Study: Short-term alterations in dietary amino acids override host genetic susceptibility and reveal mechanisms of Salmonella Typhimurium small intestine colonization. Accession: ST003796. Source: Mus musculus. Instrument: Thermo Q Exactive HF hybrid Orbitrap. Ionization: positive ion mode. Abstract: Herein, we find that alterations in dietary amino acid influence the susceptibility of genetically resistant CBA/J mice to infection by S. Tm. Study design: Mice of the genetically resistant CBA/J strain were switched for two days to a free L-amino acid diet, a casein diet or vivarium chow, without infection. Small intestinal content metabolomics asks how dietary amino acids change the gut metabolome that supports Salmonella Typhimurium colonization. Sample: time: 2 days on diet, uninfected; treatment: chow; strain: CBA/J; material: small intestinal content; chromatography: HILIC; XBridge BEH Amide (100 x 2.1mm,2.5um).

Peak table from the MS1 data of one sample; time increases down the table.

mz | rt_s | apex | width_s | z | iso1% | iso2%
517.3532 | 142 | 5.9e5 | 7 | - | - | -
664.3689 | 142 | 4.4e5 | 20 | - | - | -
531.3330 | 142 | 5.0e5 | 7 | - | - | -
301.1181 | 143 | 1.2e6 | 8 | - | - | -
503.3032 | 143 | 8.8e5 | 14 | 1 | 14 | -
198.0873 | 143 | 4.7e5 | 4 | - | - | -
581.3547 | 143 | 1.4e6 | 16 | - | - | -
121.0396 | 143 | 1.5e6 | 6 | - | - | -
499.3198 | 143 | 5.1e5 | 23 | - | - | -
454.2927 | 143 | 4.3e5 | 15 | - | - | -
140.0538 | 144 | 3.4e6 | 2 | - | - | -
1016.6269 | 144 | 5.8e5 | 13 | - | - | -
995.5690 | 144 | 2.4e6 | 12 | 1 | 58 | -
1014.5827 | 144 | 2.0e6 | 15 | - | - | -
638.3468 | 144 | 1.7e6 | 6 | 1 | 44 | 11
531.2858 | 144 | 5.8e5 | 8 | - | - | -
129.3305 | 144 | 5.5e5 | 17 | - | - | -
652.3260 | 144 | 9.6e5 | 7 | 1 | 45 | -
519.1135 | 144 | 8.0e5 | 9 | - | - | -
126.0219 | 144 | 7.0e5 | 14 | - | - | -
1002.6036 | 144 | 4.3e5 | 12 | 1 | 36 | -
1030.6062 | 144 | 1.1e6 | 15 | - | - | -
1013.5794 | 145 | 3.1e6 | 15 | - | - | -
92.0372 | 145 | 8.4e5 | 59 | - | - | -
93.0450 | 145 | 4.8e5 | 7 | - | - | -
91.0545 | 145 | 4.4e5 | 19 | - | - | -
466.2893 | 145 | 1.1e6 | 20 | - | - | -
870.5543 | 145 | 5.0e5 | 12 | - | - | -
1031.6094 | 146 | 6.9e5 | 14 | - | - | -
1009.5482 | 146 | 5.4e5 | 11 | - | - | -
573.3568 | 146 | 8.2e5 | 17 | - | - | -
140.0536 | 146 | 2.7e6 | 3 | 1 | 5 | -
340.1865 | 146 | 1.2e6 | 12 | - | - | -
575.3726 | 146 | 7.7e5 | 16 | - | - | -
621.2653 | 146 | 6.6e5 | 6 | - | - | -
1044.5854 | 147 | 5.6e5 | 11 | - | - | -
132.8252 | 149 | 6.7e5 | 17 | - | - | -
1015.5836 | 149 | 7.1e5 | 15 | - | - | -
218.0958 | 149 | 1.1e6 | 9 | - | - | -
160.1081 | 149 | 1.1e6 | 9 | 1 | 9 | -
339.1549 | 149 | 1.0e6 | 6 | - | - | -
151.0754 | 149 | 6.6e5 | 9 | 1 | 15 | -
556.3300 | 150 | 1.5e6 | 15 | 1 | 28 | -
184.1081 | 150 | 1.0e6 | 9 | - | - | -
228.1958 | 150 | 5.8e5 | 18 | - | - | -
529.2940 | 150 | 1.1e6 | 15 | - | - | -
478.2621 | 150 | 7.9e5 | 19 | - | - | -
489.3086 | 150 | 5.6e5 | 17 | - | - | -
457.3382 | 150 | 4.8e5 | 9 | - | - | -
462.2669 | 150 | 4.2e5 | 14 | 1 | 47 | -
243.1339 | 151 | 3.0e6 | 8 | - | - | -
1027.5584 | 151 | 6.3e5 | 8 | 1 | 59 | -
272.1603 | 151 | 4.1e5 | 6 | - | - | -
74.0964 | 152 | 2.4e6 | 18 | - | - | -
505.3209 | 152 | 4.1e5 | 13 | 1 | 22 | -
150.0914 | 152 | 7.3e5 | 8 | - | - | -
985.5846 | 153 | 4.9e5 | 11 | 1 | 63 | -
498.2330 | 153 | 4.1e5 | 9 | 1 | 36 | -
680.4001 | 153 | 1.1e6 | 13 | - | - | -
531.2909 | 153 | 4.7e5 | 3 | - | - | -
144.1019 | 153 | 8.5e5 | 8 | 1 | 9 | -
468.2777 | 153 | 4.9e5 | 14 | - | - | -
505.3105 | 153 | 4.6e5 | 11 | - | - | -
74.0964 | 154 | 2.6e6 | 2 | - | - | -
450.2670 | 154 | 8.7e5 | 14 | - | - | -
486.2881 | 157 | 8.1e5 | 20 | - | - | -
566.3356 | 157 | 7.9e5 | 18 | 1 | 32 | 7
546.3200 | 157 | 4.7e5 | 7 | - | - | -
559.3410 | 157 | 1.9e6 | 17 | - | - | -
761.3024 | 157 | 6.0e5 | 14 | 1 | 51 | -
176.1282 | 157 | 1.2e6 | 8 | 1 | 11 | -
374.2535 | 158 | 8.9e5 | 10 | 1 | 20 | -
461.1077 | 158 | 7.5e5 | 10 | - | - | -
100.1122 | 159 | 4.2e5 | 9 | - | - | -
226.1186 | 159 | 5.4e5 | 9 | - | - | -
230.1023 | 160 | 4.5e5 | 12 | - | - | -
346.2223 | 160 | 5.3e5 | 8 | - | - | -
560.3450 | 161 | 5.8e5 | 17 | - | - | -
245.0955 | 162 | 2.1e6 | 8 | 1 | 11 | 4
180.1019 | 162 | 9.2e5 | 2 | - | - | -
526.1919 | 162 | 7.1e5 | 11 | - | - | -
555.3097 | 162 | 1.2e6 | 10 | 1 | 31 | 4
260.0666 | 162 | 5.1e5 | 6 | - | - | -
433.1340 | 163 | 1.2e6 | 6 | - | - | -
116.0705 | 163 | 6.2e5 | 20 | - | - | -
358.2698 | 163 | 5.0e5 | 9 | - | - | -
261.1445 | 163 | 4.3e5 | 6 | - | - | -
299.1237 | 163 | 7.0e5 | 7 | - | - | -
102.1278 | 164 | 5.4e5 | 33 | - | - | -
158.0812 | 164 | 4.5e5 | 6 | - | - | -
483.3428 | 164 | 1.2e6 | 7 | 1 | 30 | -
440.2490 | 164 | 4.6e5 | 15 | - | - | -
246.1700 | 164 | 4.2e5 | 10 | - | - | -
466.3163 | 164 | 2.4e6 | 7 | 1 | 27 | -
180.1019 | 164 | 1.7e6 | 4 | 1 | 11 | -
296.1604 | 164 | 6.2e5 | 7 | - | - | -
443.3227 | 164 | 4.8e5 | 10 | 1 | 25 | -
125.1073 | 165 | 4.2e5 | 8 | - | - | -
666.3845 | 167 | 9.4e5 | 16 | - | - | -
536.2648 | 167 | 7.6e5 | 11 | - | - | -
374.2284 | 167 | 4.7e5 | 13 | 1 | 23 | 24
128.0818 | 167 | 9.1e5 | 4 | 1 | 6 | -
212.1030 | 167 | 1.5e6 | 8 | - | - | -
195.0765 | 167 | 8.9e5 | 8 | - | - | -
553.2941 | 168 | 2.8e6 | 9 | - | - | -
301.1182 | 168 | 8.2e5 | 8 | 1 | 18 | -
136.0618 | 168 | 5.4e5 | 9 | - | - | -
128.0818 | 168 | 8.6e5 | 3 | - | - | -
554.2975 | 169 | 8.5e5 | 10 | - | - | -
344.2066 | 169 | 1.4e6 | 8 | 1 | 19 | -
252.1091 | 169 | 3.3e6 | 8 | 1 | 10 | -
384.1862 | 170 | 1.1e6 | 7 | 1 | 17 | -
152.0706 | 170 | 6.3e5 | 7 | - | - | -
337.1868 | 170 | 6.1e5 | 12 | - | - | -
406.2070 | 171 | 7.2e5 | 7 | - | - | -
247.1441 | 171 | 4.3e5 | 9 | 2 | 29 | -
97.0762 | 171 | 4.7e5 | 7 | - | - | -
266.1135 | 172 | 4.5e5 | 9 | - | - | -
495.2875 | 173 | 1.5e6 | 10 | - | - | -
543.1608 | 173 | 5.7e5 | 12 | - | - | -
771.2125 | 173 | 4.6e5 | 15 | - | - | -
326.1708 | 173 | 4.1e5 | 7 | - | - | -
429.2342 | 173 | 6.5e5 | 6 | - | - | -
541.3020 | 173 | 6.4e5 | 9 | 1 | 39 | -
469.2527 | 173 | 4.6e5 | 13 | - | - | -
498.2602 | 174 | 6.0e5 | 16 | - | - | -
263.1025 | 174 | 5.8e5 | 6 | - | - | -
425.2392 | 174 | 7.4e5 | 9 | 1 | 23 | -
92.0372 | 174 | 8.3e5 | 22 | - | - | -
582.3282 | 174 | 9.0e5 | 10 | - | - | -
267.0974 | 175 | 4.4e5 | 4 | - | - | -
528.3754 | 175 | 2.4e6 | 10 | - | - | -
468.2493 | 175 | 1.5e6 | 17 | - | - | -
302.1960 | 175 | 9.1e5 | 6 | - | - | -
135.0916 | 175 | 6.8e5 | 13 | - | - | -
462.1969 | 175 | 6.6e5 | 6 | 1 | 23 | -
123.0915 | 175 | 4.9e5 | 8 | - | - | -
222.0793 | 175 | 4.9e5 | 2 | - | - | -
534.3034 | 175 | 4.1e5 | 2 | - | - | -
344.2542 | 176 | 1.3e6 | 9 | - | - | -
299.1236 | 176 | 4.2e5 | 6 | - | - | -
534.3091 | 177 | 5.6e5 | 2 | - | - | -
529.3793 | 177 | 7.7e5 | 8 | - | - | -
222.0794 | 177 | 6.4e5 | 7 | - | - | -
534.3514 | 177 | 5.7e5 | 1 | - | - | -
83.0608 | 178 | 4.3e5 | 9 | - | - | -
126.0219 | 178 | 1.9e6 | 4 | - | - | -
159.1168 | 179 | 5.4e5 | 4 | - | - | -
404.2278 | 179 | 5.2e5 | 7 | - | - | -
433.1338 | 180 | 1.3e6 | 7 | - | - | -
534.3091 | 180 | 9.3e5 | 2 | - | - | -
92.0371 | 180 | 8.1e5 | 8 | - | - | -
534.3508 | 180 | 7.6e5 | 6 | - | - | -
503.1187 | 180 | 6.7e5 | 9 | 1 | 42 | -
140.0818 | 180 | 4.7e5 | 7 | - | - | -
257.1130 | 180 | 4.4e5 | 8 | - | - | -
151.0614 | 181 | 6.7e5 | 7 | - | - | -
536.3342 | 181 | 2.5e6 | 20 | - | - | -
533.3445 | 181 | 2.1e6 | 12 | - | - | -
283.1034 | 181 | 5.6e5 | 7 | - | - | -
533.2734 | 181 | 4.7e5 | 4 | - | - | -
337.2523 | 182 | 7.7e5 | 16 | - | - | -
118.0861 | 182 | 6.4e5 | 6 | - | - | -
533.2406 | 182 | 4.3e5 | 2 | - | - | -
561.3565 | 182 | 4.9e5 | 16 | - | - | -
91.0545 | 182 | 8.9e5 | 18 | - | - | -
119.0854 | 182 | 5.1e5 | 8 | - | - | -
480.2979 | 182 | 4.2e5 | 6 | - | - | -
126.0219 | 183 | 2.4e6 | 5 | - | - | -
516.3171 | 183 | 1.1e6 | 13 | - | - | -
189.0692 | 183 | 6.2e5 | 8 | - | - | -
217.0641 | 183 | 4.8e5 | 8 | - | - | -
533.2944 | 183 | 1.2e6 | 18 | - | - | -
790.9705 | 183 | 7.0e5 | 4 | 1 | 44 | -
291.0974 | 183 | 9.0e5 | 6 | - | - | -
355.1861 | 184 | 5.9e5 | 6 | - | - | -
781.4498 | 184 | 4.7e5 | 10 | 2 | 67 | -
1041.6058 | 184 | 1.2e6 | 14 | - | - | -
534.3092 | 185 | 7.9e5 | 12 | - | - | -
782.9591 | 185 | 2.2e6 | 14 | - | - | -
1032.0912 | 185 | 2.2e6 | 15 | - | - | -
774.4460 | 185 | 1.7e6 | 13 | 2 | 50 | -
530.2187 | 185 | 1.2e6 | 20 | - | - | -
533.2758 | 185 | 6.8e5 | 2 | 1 | 38 | -
131.0855 | 185 | 5.5e5 | 9 | - | - | -
516.2806 | 185 | 5.4e5 | 5 | - | - | -
143.0855 | 185 | 4.4e5 | 11 | - | - | -
791.9730 | 185 | 4.1e5 | 5 | - | - | -
533.3493 | 185 | 3.0e6 | 17 | 1 | 11 | -
534.3523 | 185 | 8.8e5 | 13 | - | - | -
516.3210 | 185 | 5.0e5 | 8 | - | - | -
279.1702 | 185 | 2.8e6 | 8 | 1 | 18 | -
480.2980 | 185 | 5.1e5 | 5 | - | - | -
533.3628 | 186 | 8.0e5 | 15 | 1 | 26 | -
133.5815 | 186 | 5.1e5 | 18 | - | - | -
438.2386 | 186 | 3.4e6 | 25 | - | - | -
126.0219 | 186 | 2.6e6 | 3 | - | - | -
1040.1028 | 186 | 2.6e6 | 15 | 2 | 109 | -
497.3043 | 186 | 1.9e6 | 19 | 1 | 37 | -
436.1600 | 186 | 1.9e6 | 11 | 1 | 28 | -
1042.1055 | 186 | 6.9e5 | 10 | - | - | -
533.3703 | 186 | 5.5e5 | 8 | 1 | 38 | -
463.2704 | 186 | 2.1e6 | 20 | 1 | 18 | -
483.2767 | 186 | 1.0e6 | 22 | - | - | -
366.1546 | 186 | 6.3e5 | 6 | - | - | -
560.3353 | 186 | 5.0e5 | 17 | 1 | 46 | -
483.2867 | 186 | 4.3e5 | 21 | - | - | -
118.0649 | 186 | 4.2e5 | 8 | - | - | -
161.1324 | 186 | 4.1e5 | 13 | - | - | -
1047.6056 | 187 | 4.9e5 | 18 | - | - | -
799.9854 | 187 | 4.2e5 | 7 | - | - | -
414.1577 | 187 | 5.9e5 | 7 | - | - | -
563.3362 | 187 | 5.1e5 | 13 | - | - | -
533.2652 | 187 | 4.2e5 | 3 | - | - | -
423.1980 | 187 | 1.1e6 | 9 | - | - | -
1033.0922 | 187 | 1.0e6 | 11 | - | - | -
283.1076 | 187 | 6.9e5 | 9 | - | - | -
791.4725 | 187 | 5.6e5 | 2 | - | - | -
157.1012 | 187 | 4.6e5 | 9 | - | - | -
500.2945 | 188 | 2.4e6 | 19 | - | - | -
318.1811 | 188 | 1.2e6 | 10 | - | - | -
537.3273 | 188 | 1.0e6 | 18 | - | - | -
355.2629 | 188 | 5.5e5 | 13 | - | - | -
519.2980 | 188 | 1.3e6 | 19 | - | - | -
154.0975 | 188 | 1.1e6 | 2 | - | - | -
1035.5941 | 188 | 1.2e6 | 16 | - | - | -
133.1011 | 189 | 4.4e5 | 9 | - | - | -
147.1168 | 189 | 4.3e5 | 8 | - | - | -
133.3307 | 189 | 2.0e6 | 18 | - | - | -
439.2419 | 189 | 1.1e6 | 24 | - | - | -
1030.5778 | 189 | 2.4e6 | 17 | - | - | -
1041.1053 | 189 | 2.1e6 | 15 | - | - | -
159.1168 | 189 | 9.6e5 | 16 | - | - | -
114.6202 | 189 | 6.7e5 | 16 | - | - | -
199.1481 | 189 | 4.7e5 | 10 | - | - | -
530.2054 | 189 | 4.3e5 | 20 | - | - | -
126.0219 | 189 | 2.6e6 | 5 | - | - | -
145.1011 | 189 | 5.2e5 | 16 | - | - | -
744.4096 | 189 | 4.9e5 | 4 | 1 | 70 | -
773.9440 | 190 | 1.6e6 | 14 | - | - | -
519.3082 | 190 | 6.3e5 | 17 | - | - | -
782.4576 | 190 | 2.3e6 | 14 | 1 | 64 | -
783.9598 | 190 | 5.9e5 | 9 | - | - | -
1039.0950 | 190 | 4.8e5 | 4 | - | - | -
799.4837 | 190 | 4.2e5 | 6 | - | - | -
497.2757 | 190 | 4.1e5 | 4 | - | - | -
1049.1182 | 190 | 7.9e5 | 7 | - | - | -
760.4771 | 190 | 5.3e5 | 1 | - | - | -
128.0619 | 190 | 4.8e5 | 16 | - | - | -
559.3406 | 191 | 1.3e6 | 17 | 1 | 30 | -
232.1543 | 191 | 1.3e6 | 7 | - | - | -
114.7304 | 191 | 9.8e5 | 17 | - | - | -
137.0458 | 191 | 9.8e5 | 10 | - | - | -
133.5798 | 191 | 7.5e5 | 22 | - | - | -
1046.6017 | 191 | 6.1e5 | 17 | - | - | -
482.2735 | 191 | 3.1e6 | 33 | - | - | -
133.3290 | 191 | 2.8e6 | 20 | - | - | -
229.1183 | 191 | 2.0e6 | 6 | - | - | -
114.6189 | 191 | 1.9e6 | 17 | - | - | -
536.4592 | 191 | 1.1e6 | 21 | - | - | -
516.2807 | 191 | 7.4e5 | 6 | - | - | -
129.0724 | 191 | 5.5e5 | 23 | - | - | -
74.0964 | 191 | 8.3e5 | 1 | - | - | -
129.0697 | 191 | 4.6e5 | 16 | - | - | -
533.3860 | 192 | 4.8e5 | 3 | - | - | -
270.1546 | 192 | 4.7e5 | 3 | - | - | -
154.0975 | 192 | 1.7e6 | 8 | - | - | -
496.2723 | 192 | 1.2e6 | 18 | - | - | -
105.0699 | 192 | 8.2e5 | 16 | - | - | -
533.3766 | 192 | 5.5e5 | 4 | 1 | 38 | -
781.9517 | 192 | 4.3e5 | 1 | - | - | -
775.4470 | 192 | 4.1e5 | 4 | - | - | -
533.2877 | 192 | 7.1e5 | 17 | - | - | -
170.0924 | 192 | 6.3e5 | 10 | - | - | -
480.2573 | 193 | 4.6e5 | 21 | - | - | -
515.2867 | 193 | 2.4e6 | 19 | - | - | -
533.3696 | 193 | 5.7e5 | 6 | - | - | -
533.2689 | 193 | 4.9e5 | 3 | - | - | -
533.2777 | 193 | 6.8e5 | 3 | - | - | -
185.0672 | 193 | 4.3e5 | 7 | - | - | -
516.3171 | 194 | 7.3e5 | 5 | - | - | -
533.2809 | 194 | 4.6e5 | 2 | - | - | -
186.0596 | 195 | 4.1e5 | 5 | - | - | -
139.0502 | 195 | 6.0e5 | 6 | - | - | -
246.1893 | 195 | 5.0e5 | 10 | - | - | -
548.3444 | 196 | 8.6e5 | 11 | - | - | -
514.3597 | 196 | 5.7e5 | 6 | - | - | -
1027.5589 | 196 | 4.7e5 | 8 | 1 | 67 | -
74.0964 | 196 | 1.6e6 | 5 | - | - | -
300.1553 | 196 | 1.1e6 | 7 | - | - | -
530.3149 | 196 | 7.6e5 | 9 | - | - | -
321.1113 | 196 | 9.0e5 | 4 | 1 | 18 | -
127.0389 | 197 | 8.0e5 | 6 | - | - | -
547.3408 | 197 | 2.9e6 | 12 | - | - | -
209.1020 | 197 | 5.2e5 | 4 | - | - | -
360.2126 | 197 | 7.1e5 | 8 | - | - | -
104.1070 | 197 | 5.6e5 | 8 | - | - | -
425.1917 | 197 | 4.4e5 | 12 | - | - | -
74.0964 | 198 | 2.1e6 | 2 | - | - | -
115.0631 | 198 | 2.9e6 | 2 | - | - | -
297.1226 | 198 | 1.1e6 | 4 | 1 | 12 | -
627.3421 | 198 | 5.3e5 | 7 | 1 | 38 | -
546.1928 | 199 | 2.5e6 | 4 | 1 | 23 | 5
74.0964 | 199 | 2.4e6 | 2 | 1 | 8 | -
434.1703 | 199 | 5.6e5 | 4 | 1 | 21 | -
458.2019 | 199 | 4.9e5 | 8 | - | - | -
156.1132 | 200 | 4.1e5 | 6 | - | - | -
378.2385 | 200 | 7.3e5 | 11 | - | - | -
74.0964 | 201 | 2.4e6 | 2 | - | - | -
92.0372 | 201 | 8.9e5 | 23 | - | - | -
113.7567 | 201 | 5.0e5 | 9 | - | - | -
113.7581 | 202 | 1.4e6 | 9 | - | - | -
136.0482 | 202 | 4.1e5 | 8 | - | - | -
94.0654 | 202 | 1.4e6 | 7 | - | - | -
228.1222 | 202 | 1.4e6 | 7 | - | - | -
114.3767 | 203 | 4.4e5 | 9 | - | - | -
767.4572 | 203 | 7.4e5 | 11 | - | - | -
630.3609 | 203 | 2.7e6 | 13 | - | - | -
114.3753 | 203 | 1.3e6 | 9 | - | - | -
513.2709 | 203 | 4.9e5 | 13 | - | - | -
74.0964 | 204 | 2.4e6 | 1 | - | - | -
462.2331 | 204 | 1.9e6 | 9 | 1 | 29 | -
743.4196 | 204 | 1.0e6 | 9 | 1 | 20 | -
512.2675 | 204 | 1.4e6 | 13 | - | - | -
265.1433 | 204 | 9.8e5 | 8 | - | - | -
742.4163 | 205 | 2.4e6 | 9 | - | - | -
116.0728 | 205 | 4.8e5 | 9 | - | - | -
558.2658 | 205 | 4.7e5 | 7 | - | - | -
527.2281 | 205 | 4.4e5 | 6 | - | - | -
74.0964 | 205 | 2.1e6 | 2 | 1 | 6 | -
102.1278 | 205 | 5.0e5 | 13 | - | - | -
632.3021 | 206 | 6.3e5 | 6 | - | - | -
449.2757 | 206 | 5.5e5 | 6 | - | - | -
771.3809 | 206 | 4.6e5 | 11 | 1 | 48 | -
606.2752 | 206 | 7.4e5 | 5 | - | - | -
445.1127 | 206 | 2.0e6 | 10 | 1 | 25 | -
166.0724 | 206 | 1.3e6 | 6 | - | - | -
265.1546 | 206 | 1.0e6 | 9 | - | - | -
342.2386 | 206 | 6.4e5 | 9 | - | - | -
374.1491 | 206 | 5.4e5 | 4 | - | - | -
631.3648 | 207 | 5.7e5 | 11 | - | - | -
387.2010 | 207 | 7.5e5 | 9 | - | - | -
174.1489 | 208 | 1.7e6 | 7 | - | - | -
769.3649 | 208 | 1.3e6 | 9 | - | - | -
516.3181 | 208 | 5.2e5 | 4 | - | - | -
533.3444 | 208 | 1.7e6 | 3 | 1 | 30 | -
207.1380 | 208 | 8.9e5 | 8 | - | - | -
137.0458 | 208 | 6.6e5 | 7 | - | - | -
261.0903 | 208 | 2.0e6 | 5 | - | - | -
330.2385 | 208 | 1.6e6 | 6 | 1 | 22 | -
770.3686 | 208 | 6.5e5 | 9 | - | - | -
666.3846 | 208 | 5.8e5 | 7 | - | - | -
271.0599 | 208 | 4.4e5 | 7 | - | - | -
200.1030 | 209 | 4.7e5 | 6 | - | - | -
534.3521 | 209 | 8.2e5 | 3 | - | - | -
434.3262 | 209 | 4.6e5 | 4 | - | - | -
534.2973 | 210 | 4.7e5 | 1 | - | - | -
533.3480 | 211 | 3.2e6 | 5 | - | - | -
516.3200 | 211 | 7.9e5 | 4 | - | - | -
534.3591 | 211 | 5.0e5 | 1 | - | - | -
560.3354 | 211 | 5.8e5 | 5 | 1 | 32 | -
533.5508 | 211 | 4.8e5 | 8 | - | - | -
415.2912 | 211 | 4.7e5 | 6 | - | - | -
312.1300 | 212 | 8.9e5 | 8 | - | - | -
185.1325 | 212 | 8.8e5 | 9 | - | - | -
516.3208 | 212 | 5.5e5 | 3 | - | - | -
533.2807 | 212 | 1.1e6 | 2 | - | - | -
516.2811 | 212 | 8.5e5 | 5 | - | - | -
228.1464 | 212 | 4.3e5 | 4 | - | - | -
533.3768 | 212 | 1.1e6 | 3 | - | - | -
516.2762 | 212 | 7.2e5 | 9 | - | - | -
534.2968 | 213 | 6.0e5 | 3 | 1 | 47 | -
279.1703 | 213 | 4.9e5 | 9 | - | - | -
319.2420 | 214 | 9.5e5 | 17 | - | - | -
534.3522 | 214 | 1.5e6 | 6 | - | - | -
183.1169 | 214 | 1.3e6 | 19 | - | - | -
534.2975 | 214 | 6.9e5 | 18 | - | - | -
464.2738 | 214 | 9.8e5 | 3 | - | - | -
533.1009 | 214 | 5.2e5 | 11 | - | - | -
129.0740 | 214 | 4.4e5 | 27 | - | - | -
1036.5945 | 214 | 4.3e5 | 12 | - | - | -
533.2601 | 214 | 4.2e5 | 7 | - | - | -
533.3926 | 215 | 4.7e5 | 5 | - | - | -
516.2822 | 215 | 5.6e5 | 3 | - | - | -
533.2670 | 215 | 5.5e5 | 2 | - | - | -
338.2557 | 216 | 5.9e5 | 15 | - | - | -
114.0661 | 216 | 1.7e6 | 3 | - | - | -
559.3405 | 216 | 1.1e6 | 22 | 1 | 20 | -
533.5503 | 216 | 5.4e5 | 16 | - | - | -
209.1325 | 216 | 2.8e6 | 7 | - | - | -
533.3629 | 216 | 1.6e6 | 9 | - | - | -
208.0639 | 217 | 1.0e6 | 18 | - | - | -
141.0699 | 217 | 7.4e5 | 11 | - | - | -
519.2979 | 217 | 1.7e6 | 27 | - | - | -
174.1238 | 217 | 4.2e5 | 6 | - | - | -
533.3563 | 218 | 2.7e6 | 18 | 1 | 31 | -
211.1481 | 218 | 8.5e5 | 19 | 1 | 17 | -
533.2700 | 218 | 8.7e5 | 2 | 1 | 27 | -
157.1012 | 218 | 1.5e6 | 9 | - | - | -
175.1482 | 218 | 8.9e5 | 9 | - | - | -
